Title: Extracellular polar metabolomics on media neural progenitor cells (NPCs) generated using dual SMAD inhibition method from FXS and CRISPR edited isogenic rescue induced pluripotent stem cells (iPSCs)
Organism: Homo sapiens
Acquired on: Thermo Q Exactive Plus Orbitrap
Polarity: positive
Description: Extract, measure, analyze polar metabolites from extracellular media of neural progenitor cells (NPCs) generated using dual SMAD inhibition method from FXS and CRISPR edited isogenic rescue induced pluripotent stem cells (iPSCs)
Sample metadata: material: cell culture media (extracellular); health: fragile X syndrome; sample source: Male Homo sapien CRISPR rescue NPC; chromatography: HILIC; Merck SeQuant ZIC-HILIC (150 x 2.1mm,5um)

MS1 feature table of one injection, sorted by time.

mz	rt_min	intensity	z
310.114	1.44	5.5e4	-
206.129	1.44	5.3e4	-
91.055	1.47	3.6e5	-
164.057	1.47	6.0e4	-
228.134	1.47	5.8e4	-
235.080	1.47	5.5e4	-
259.190	1.47	5.4e4	-
166.134	1.47	4.7e4	-
163.098	1.49	1.8e5	-
179.119	1.49	6.4e4	-
150.066	1.49	6.0e4	-
132.056	1.52	5.2e4	-
125.084	1.52	4.2e4	-
208.022	1.54	9.3e4	-
160.967	1.54	5.3e4	-
234.185	1.54	5.0e4	-
257.113	1.56	6.0e4	-
192.009	1.56	4.3e4	-
137.071	1.59	2.4e5	-
154.050	1.59	5.4e4	-
207.157	1.59	5.1e4	-
153.077	1.59	5.1e4	-
157.061	1.59	4.6e4	-
238.199	1.61	1.6e5	-
178.133	1.61	1.3e5	-
497.235	1.61	6.0e4	-
85.040	1.61	5.6e4	-
388.341	1.61	4.7e4	-
225.131	1.64	1.1e5	-
198.149	1.64	1.1e5	-
208.023	1.64	9.5e4	-
182.190	1.64	8.3e4	-
161.128	1.64	7.6e4	-
122.060	1.64	6.7e4	-
160.076	1.64	6.6e4	-
208.096	1.64	6.2e4	-
192.088	1.64	5.8e4	-
270.315	1.64	5.4e4	-
155.092	1.64	5.4e4	-
205.108	1.64	5.4e4	-
215.139	1.64	5.0e4	-
277.095	1.64	5.0e4	-
117.066	1.64	4.8e4	-
118.082	1.66	1.2e5	-
178.131	1.66	9.9e4	-
122.086	1.66	7.0e4	-
136.067	1.66	7.0e4	-
164.067	1.66	5.6e4	-
171.138	1.66	5.4e4	-
165.077	1.66	5.4e4	-
139.988	1.66	4.9e4	-
319.072	1.66	4.5e4	-
168.138	1.66	4.4e4	-
365.105	1.66	4.1e4	-
176.070	1.66	3.9e4	-
199.217	1.68	1.7e5	-
210.196	1.68	8.5e4	-
220.108	1.68	5.4e4	-
200.058	1.68	5.3e4	-
158.040	1.68	5.1e4	-
198.112	1.68	4.6e4	-
180.076	1.68	4.5e4	-
339.311	1.71	1.6e5	-
245.149	1.71	4.8e4	-
101.060	1.71	4.3e4	-
241.101	1.71	4.2e4	-
239.248	1.73	6.1e4	-
541.261	1.73	5.1e4	-
129.055	1.73	5.0e4	-
186.076	1.76	7.2e4	-
122.077	1.76	6.6e4	-
106.053	1.76	5.1e4	-
211.180	1.78	1.3e5	-
178.115	1.78	1.0e5	-
196.133	1.78	6.0e4	-
850.250	1.83	3.3e5	-
924.269	1.83	3.0e5	1
851.251	1.83	3.0e5	1
434.780	1.83	1.9e5	2
290.189	1.83	1.4e5	3
612.162	1.83	1.0e5	-
371.101	1.85	4.5e5	1
554.176	1.85	2.5e5	1
445.119	1.85	2.2e5	-
355.070	1.85	1.8e5	-
350.206	1.85	1.6e5	-
297.082	1.85	1.2e5	-
178.133	1.85	9.8e4	-
223.064	1.88	2.4e5	-
256.850	1.88	1.2e5	-
322.193	1.88	1.0e5	-
758.219	1.90	3.2e5	1
300.198	1.90	3.1e5	-
840.567	1.90	1.6e5	-
749.396	1.90	1.3e5	-
796.542	1.93	3.1e5	1
400.305	1.93	2.8e5	-
570.386	1.93	2.5e5	-
414.215	1.93	2.2e5	-
693.453	1.93	2.1e5	-
